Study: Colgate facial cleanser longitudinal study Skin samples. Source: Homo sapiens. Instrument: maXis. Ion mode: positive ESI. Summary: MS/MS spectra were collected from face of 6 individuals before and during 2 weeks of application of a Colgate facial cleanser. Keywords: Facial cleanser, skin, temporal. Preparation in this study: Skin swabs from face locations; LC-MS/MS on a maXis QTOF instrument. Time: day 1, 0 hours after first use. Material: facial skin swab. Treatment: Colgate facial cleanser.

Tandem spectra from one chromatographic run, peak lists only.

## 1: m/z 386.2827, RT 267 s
  166.065[20]
  173.071[20]
  175.145[26]
  189.108[23]
  191.075[24]
  211.134[23]
  227.134[21]
  254.087[28]
  256.172[23]
  299.134[25]
  310.192[21]
  351.242[20]
  369.226[22]
  386.283[100]

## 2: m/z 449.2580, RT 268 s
  93.069[12]
  121.040[21]
  125.099[12]
  165.129[15]
  173.091[12]
  207.089[13]
  259.141[12]
  268.120[12]
  309.165[17]
  351.214[15]
  433.269[13]
  447.221[13]
  447.274[23]
  449.263[100]

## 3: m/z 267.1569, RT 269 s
  99.050[16]
  107.083[16]
  122.064[13]
  129.070[16]
  155.102[9]
  181.084[18]
  191.107[18]
  205.121[11]
  220.181[14]
  227.229[10]
  231.138[12]
  248.162[17]
  251.194[12]
  267.159[100]

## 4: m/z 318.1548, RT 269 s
  150.059[26]
  159.117[31]
  171.075[27]
  175.039[29]
  188.151[33]
  201.113[23]
  221.192[27]
  238.149[31]
  257.179[38]
  258.188[50]
  281.078[22]
  293.942[31]
  299.187[31]
  316.249[100]

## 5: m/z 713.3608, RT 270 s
  135.029[16]
  145.048[8]
  219.073[5]
  243.050[9]
  245.157[6]
  261.060[100]
  262.064[10]
  279.079[10]
  379.173[5]
  405.106[17]
  423.114[35]
  441.126[32]
  487.167[5]
  710.337[5]

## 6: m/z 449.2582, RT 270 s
  122.105[8]
  139.051[7]
  159.078[8]
  193.120[14]
  245.149[7]
  293.212[10]
  317.169[11]
  349.198[12]
  351.220[11]
  406.316[8]
  413.272[11]
  429.250[9]
  447.250[13]
  449.258[100]

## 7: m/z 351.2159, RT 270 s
  85.070[10]
  137.092[10]
  160.092[10]
  163.120[10]
  181.078[10]
  193.096[10]
  253.138[8]
  259.205[9]
  307.263[7]
  317.211[7]
  349.164[8]
  349.200[38]
  349.245[9]
  351.213[100]

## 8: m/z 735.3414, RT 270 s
  102.056[21]
  169.126[27]
  184.073[25]
  193.119[27]
  208.104[21]
  295.097[26]
  300.181[34]
  305.259[24]
  315.138[40]
  362.076[21]
  463.111[33]
  719.412[23]
  733.398[40]
  735.337[100]

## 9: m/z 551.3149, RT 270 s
  119.099[17]
  160.062[21]
  165.060[19]
  194.095[18]
  206.160[18]
  207.080[20]
  225.110[19]
  335.181[38]
  362.190[21]
  363.229[21]
  415.240[16]
  549.309[100]
  549.371[28]
  551.322[67]

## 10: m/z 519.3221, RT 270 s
  111.112[13]
  122.040[16]
  172.101[17]
  177.092[14]
  191.152[14]
  207.140[16]
  254.144[13]
  349.215[13]
  483.289[14]
  489.185[13]
  501.294[13]
  517.285[22]
  517.320[30]
  519.325[100]

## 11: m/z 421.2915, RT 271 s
  156.134[3]
  169.085[4]
  171.135[5]
  183.021[5]
  186.136[4]
  217.074[5]
  219.037[4]
  249.147[5]
  257.187[4]
  259.203[4]
  403.276[5]
  419.243[13]
  419.278[23]
  421.290[100]

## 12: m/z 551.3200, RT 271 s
  131.130[11]
  167.071[11]
  221.080[13]
  225.109[16]
  250.157[12]
  273.146[11]
  289.137[15]
  311.192[11]
  313.109[13]
  335.191[23]
  377.227[12]
  549.297[28]
  549.357[33]
  551.320[100]

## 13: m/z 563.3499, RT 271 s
  95.085[50]
  123.041[27]
  161.130[34]
  206.090[28]
  212.153[25]
  245.131[26]
  251.128[31]
  279.134[26]
  293.190[34]
  308.194[41]
  337.110[27]
  489.281[26]
  505.313[38]
  561.337[100]

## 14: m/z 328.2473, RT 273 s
  97.069[8]
  125.099[9]
  147.115[8]
  167.108[8]
  167.142[8]
  175.114[11]
  247.137[7]
  251.156[8]
  268.288[10]
  269.173[31]
  274.201[7]
  285.277[7]
  293.212[12]
  328.246[100]

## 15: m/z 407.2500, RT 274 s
  95.086[14]
  121.043[26]
  123.049[14]
  125.100[16]
  139.054[15]
  175.115[17]
  217.053[14]
  251.128[14]
  353.201[14]
  372.237[14]
  387.240[16]
  390.240[22]
  405.233[22]
  407.251[100]

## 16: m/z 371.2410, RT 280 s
  109.063[8]
  109.104[9]
  111.071[10]
  143.104[8]
  149.091[7]
  165.054[8]
  179.059[10]
  271.124[9]
  297.016[9]
  309.205[9]
  325.229[8]
  329.180[9]
  329.227[8]
  371.243[100]

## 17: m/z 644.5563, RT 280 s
  240.234[100]
  241.235[20]
  246.147[10]
  249.187[12]
  266.246[13]
  284.259[22]
  302.270[77]
  303.274[15]
  313.140[12]
  343.296[88]
  344.300[27]
  379.224[12]
  609.343[11]
  627.372[12]

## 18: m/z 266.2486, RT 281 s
  91.053[4]
  95.052[5]
  95.089[5]
  113.100[3]
  175.112[5]
  184.083[4]
  193.084[3]
  223.143[4]
  231.211[4]
  234.216[5]
  236.243[13]
  249.138[4]
  264.230[7]
  266.250[100]

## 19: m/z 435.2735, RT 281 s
  176.152[3]
  215.132[3]
  263.120[3]
  263.138[3]
  318.179[3]
  319.187[5]
  335.182[3]
  377.234[4]
  378.226[3]
  417.217[4]
  417.267[8]
  418.260[3]
  433.258[9]
  435.272[100]

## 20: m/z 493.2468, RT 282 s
  95.086[4]
  113.101[4]
  182.125[4]
  191.109[3]
  249.112[10]
  275.200[4]
  283.149[7]
  305.140[7]
  473.277[4]
  475.288[4]
  491.250[11]
  491.292[15]
  491.342[4]
  493.241[100]

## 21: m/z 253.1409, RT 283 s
  95.092[10]
  109.101[3]
  151.107[9]
  157.118[7]
  169.099[7]
  199.170[8]
  219.210[8]
  235.078[3]
  235.170[10]
  251.152[7]
  253.140[100]

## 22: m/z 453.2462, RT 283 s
  95.047[21]
  111.080[16]
  121.045[19]
  133.104[14]
  161.097[15]
  163.119[14]
  195.101[18]
  305.132[15]
  417.278[14]
  419.170[15]
  433.264[25]
  437.253[14]
  451.269[100]
  453.242[33]

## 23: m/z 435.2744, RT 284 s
  95.047[9]
  99.044[7]
  107.084[7]
  121.038[11]
  173.130[7]
  185.136[7]
  245.129[7]
  249.146[15]
  261.145[7]
  319.189[9]
  335.184[7]
  401.220[10]
  433.254[51]
  435.271[100]

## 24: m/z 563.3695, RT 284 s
  185.074[4]
  227.128[5]
  371.151[6]
  401.171[4]
  409.252[5]
  431.235[4]
  525.283[5]
  527.333[5]
  547.365[5]
  560.329[6]
  560.421[5]
  561.289[5]
  561.341[19]
  563.370[100]

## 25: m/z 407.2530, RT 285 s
  113.059[7]
  139.056[12]
  177.036[7]
  193.117[6]
  245.165[7]
  247.087[7]
  251.153[6]
  253.162[6]
  257.044[8]
  267.163[7]
  365.093[6]
  405.195[9]
  405.224[9]
  407.254[100]

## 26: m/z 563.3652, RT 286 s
  213.089[21]
  217.146[23]
  227.132[38]
  251.140[22]
  251.159[22]
  281.202[25]
  307.207[23]
  347.225[23]
  371.150[39]
  400.093[21]
  407.256[21]
  408.247[23]
  415.241[24]
  561.334[100]

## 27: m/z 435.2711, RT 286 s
  93.071[12]
  121.029[14]
  149.096[12]
  165.087[12]
  191.110[12]
  227.127[11]
  245.136[23]
  272.181[10]
  344.263[11]
  416.213[11]
  417.274[13]
  417.312[10]
  433.258[37]
  435.274[100]

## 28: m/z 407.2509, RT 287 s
  121.037[76]
  139.050[68]
  175.122[50]
  185.070[100]
  187.116[49]
  202.154[49]
  264.171[55]
  274.217[52]
  326.144[55]
  363.185[57]
  373.274[50]
  389.244[84]
  395.692[54]
  405.249[68]

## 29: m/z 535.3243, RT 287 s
  123.082[11]
  136.128[9]
  172.089[9]
  184.073[17]
  251.122[12]
  309.175[18]
  325.193[9]
  420.243[11]
  500.314[9]
  515.300[11]
  518.325[10]
  533.308[72]
  533.392[11]
  535.321[100]

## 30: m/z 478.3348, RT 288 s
  127.108[21]
  137.060[25]
  141.034[22]
  173.097[28]
  175.147[29]
  204.089[55]
  205.135[26]
  209.152[22]
  250.153[21]
  296.165[28]
  317.199[22]
  458.292[24]
  460.332[46]
  478.334[100]

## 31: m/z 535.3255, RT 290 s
  105.069[14]
  109.062[12]
  177.101[12]
  184.070[14]
  274.151[15]
  304.129[11]
  307.162[12]
  307.193[13]
  333.188[12]
  391.221[11]
  393.220[11]
  483.353[11]
  533.299[47]
  535.323[100]

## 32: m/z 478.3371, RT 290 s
  125.098[19]
  137.099[23]
  181.125[20]
  204.087[54]
  227.160[19]
  265.155[19]
  290.133[19]
  312.209[20]
  316.280[20]
  441.322[28]
  460.277[24]
  461.335[22]
  476.276[37]
  478.334[100]

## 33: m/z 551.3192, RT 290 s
  167.111[29]
  213.126[30]
  251.130[37]
  252.129[31]
  253.114[28]
  277.253[31]
  307.150[30]
  533.285[29]
  545.975[29]
  549.259[29]
  549.301[57]
  549.326[61]
  549.369[68]
  551.318[100]

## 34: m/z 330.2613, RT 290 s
  95.090[57]
  153.095[72]
  163.037[88]
  167.114[73]
  168.070[70]
  188.122[100]
  233.153[69]
  254.251[82]
  270.291[68]
  294.222[66]
  295.220[69]
  312.221[55]
  314.267[68]
  324.218[97]

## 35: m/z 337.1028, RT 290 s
  97.099[23]
  113.132[18]
  125.136[32]
  179.074[32]
  193.101[14]
  211.986[16]
  225.019[13]
  277.179[22]
  279.232[13]
  303.189[13]
  317.224[15]
  319.191[14]
  335.218[100]
  337.105[100]

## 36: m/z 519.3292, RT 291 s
  143.115[38]
  217.121[39]
  219.143[29]
  239.121[29]
  272.257[40]
  294.246[41]
  296.190[27]
  331.224[28]
  351.228[54]
  417.274[34]
  516.294[27]
  517.273[29]
  517.309[36]
  519.334[100]

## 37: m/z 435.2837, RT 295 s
  93.067[6]
  107.084[6]
  111.079[11]
  137.132[6]
  139.051[13]
  193.082[9]
  251.126[8]
  325.111[6]
  349.214[9]
  401.253[6]
  417.270[10]
  433.215[11]
  433.253[37]
  435.280[100]

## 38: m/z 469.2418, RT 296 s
  93.068[10]
  99.044[18]
  125.097[16]
  135.009[12]
  259.182[10]
  277.189[19]
  311.181[10]
  332.215[13]
  351.221[11]
  373.237[12]
  450.268[11]
  466.286[13]
  467.255[23]
  469.239[100]

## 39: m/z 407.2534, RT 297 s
  101.060[8]
  121.043[17]
  124.126[7]
  173.122[13]
  174.988[7]
  209.117[8]
  289.220[7]
  325.208[8]
  389.241[20]
  389.272[7]
  390.257[9]
  405.235[10]
  405.268[13]
  407.254[100]

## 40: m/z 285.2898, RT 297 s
  139.108[5]
  151.146[5]
  155.107[8]
  163.148[5]
  201.055[10]
  208.119[5]
  211.100[5]
  226.107[4]
  240.229[67]
  243.103[6]
  243.237[7]
  267.195[6]
  283.190[4]
  285.288[100]

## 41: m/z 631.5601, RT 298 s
  177.131[6]
  227.128[6]
  250.259[6]
  260.239[7]
  277.177[5]
  278.251[5]
  280.264[49]
  298.272[17]
  316.286[100]
  317.285[25]
  379.248[5]
  387.216[5]
  447.263[5]
  629.359[7]

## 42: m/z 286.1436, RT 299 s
  167.108[6]
  171.122[4]
  175.118[4]
  187.133[3]
  201.054[55]
  202.053[6]
  240.232[18]
  241.240[3]
  251.198[7]
  263.135[4]
  266.211[3]
  267.203[4]
  268.188[3]
  286.142[100]

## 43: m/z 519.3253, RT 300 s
  177.093[12]
  189.111[11]
  233.083[10]
  263.128[12]
  265.184[11]
  289.217[13]
  301.175[10]
  308.167[10]
  361.192[19]
  403.232[21]
  432.284[10]
  516.279[12]
  517.318[48]
  519.322[100]

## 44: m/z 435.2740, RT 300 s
  156.105[10]
  220.167[9]
  229.140[12]
  262.217[12]
  277.137[12]
  280.127[12]
  290.144[13]
  305.140[10]
  348.180[10]
  373.241[10]
  433.174[13]
  433.255[28]
  433.291[16]
  435.276[100]

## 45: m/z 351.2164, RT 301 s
  123.082[39]
  127.074[37]
  163.116[33]
  177.126[57]
  187.147[43]
  205.115[34]
  238.106[36]
  243.172[35]
  266.150[43]
  289.181[33]
  327.116[60]
  331.284[34]
  335.221[38]
  349.197[100]

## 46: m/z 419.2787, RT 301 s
  93.073[11]
  95.083[12]
  109.102[36]
  127.059[12]
  161.096[10]
  181.049[20]
  211.030[10]
  275.199[12]
  277.154[10]
  306.240[15]
  326.267[12]
  417.229[17]
  417.256[31]
  419.276[100]

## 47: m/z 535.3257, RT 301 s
  106.088[10]
  135.082[9]
  151.150[11]
  193.123[11]
  229.928[11]
  283.151[12]
  291.162[11]
  301.178[12]
  331.189[15]
  515.295[11]
  532.370[9]
  533.315[37]
  533.370[14]
  535.324[100]

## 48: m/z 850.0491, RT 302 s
  195.142[7]
  239.152[6]
  339.932[6]
  441.239[6]
  471.963[7]
  501.991[5]
  543.968[10]
  563.961[9]
  675.971[9]
  695.989[6]
  807.996[100]
  808.987[9]
  848.512[7]
  850.040[30]

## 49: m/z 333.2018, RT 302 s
  141.056[15]
  143.111[13]
  149.063[13]
  170.034[10]
  181.160[15]
  197.118[19]
  219.168[11]
  223.203[13]
  275.162[15]
  280.239[10]
  280.259[14]
  298.248[16]
  315.210[12]
  333.204[100]

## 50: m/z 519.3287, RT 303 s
  210.123[11]
  220.113[9]
  233.076[13]
  249.108[11]
  261.063[9]
  299.130[18]
  302.169[9]
  317.168[14]
  349.168[9]
  401.226[9]
  516.252[9]
  517.308[48]
  517.345[15]
  519.329[100]

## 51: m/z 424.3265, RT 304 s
  99.080[34]
  110.073[24]
  137.094[22]
  157.120[36]
  158.133[25]
  163.081[24]
  187.137[23]
  195.098[31]
  263.145[24]
  336.704[26]
  406.256[31]
  407.302[100]
  422.263[68]
  424.327[28]

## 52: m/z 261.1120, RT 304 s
  107.086[22]
  177.137[16]
  183.168[23]
  187.087[24]
  203.109[22]
  209.117[19]
  209.152[24]
  210.138[15]
  217.137[16]
  219.183[25]
  227.167[22]
  243.179[8]
  245.172[15]
  261.109[100]

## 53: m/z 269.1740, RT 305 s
  95.086[41]
  151.039[14]
  199.172[13]
  200.166[11]
  205.200[20]
  211.205[15]
  223.174[11]
  227.217[16]
  233.115[13]
  247.229[19]
  251.201[19]
  253.209[17]
  267.148[17]
  269.172[100]

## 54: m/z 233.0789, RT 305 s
  123.083[23]
  187.137[16]
  190.121[16]
  197.123[26]
  233.076[100]

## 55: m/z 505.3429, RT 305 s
  86.098[11]
  89.057[11]
  135.118[12]
  140.055[11]
  163.057[13]
  199.076[11]
  232.139[12]
  261.143[11]
  265.136[12]
  326.315[12]
  485.305[11]
  503.243[13]
  503.334[54]
  505.348[100]

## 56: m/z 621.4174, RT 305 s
  86.098[13]
  165.089[25]
  227.928[19]
  267.938[20]
  287.950[15]
  288.944[13]
  331.954[15]
  337.101[16]
  420.248[18]
  475.998[23]
  619.303[15]
  619.343[27]
  619.377[40]
  621.412[100]

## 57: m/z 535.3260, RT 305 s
  95.052[29]
  163.039[25]
  165.096[27]
  169.100[27]
  208.113[23]
  251.124[30]
  263.160[28]
  295.134[23]
  315.187[27]
  363.213[25]
  533.219[68]
  533.316[62]
  533.380[79]
  535.323[100]

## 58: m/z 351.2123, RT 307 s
  83.089[36]
  97.103[38]
  120.097[31]
  183.174[46]
  187.094[29]
  221.122[30]
  235.158[30]
  267.123[29]
  311.131[100]
  317.276[36]
  333.219[36]
  335.232[49]
  349.195[39]
  351.211[87]

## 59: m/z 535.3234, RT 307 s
  107.084[26]
  117.093[23]
  129.068[23]
  193.097[32]
  195.138[27]
  212.142[23]
  217.127[24]
  225.147[33]
  237.145[23]
  303.201[28]
  439.279[25]
  533.212[100]
  533.301[28]
  533.353[27]

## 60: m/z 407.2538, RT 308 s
  99.043[48]
  153.090[27]
  167.104[31]
  184.075[39]
  231.142[35]
  246.156[29]
  251.197[27]
  345.099[51]
  371.223[28]
  373.097[100]
  389.240[65]
  405.222[42]
  405.264[49]
  407.251[96]
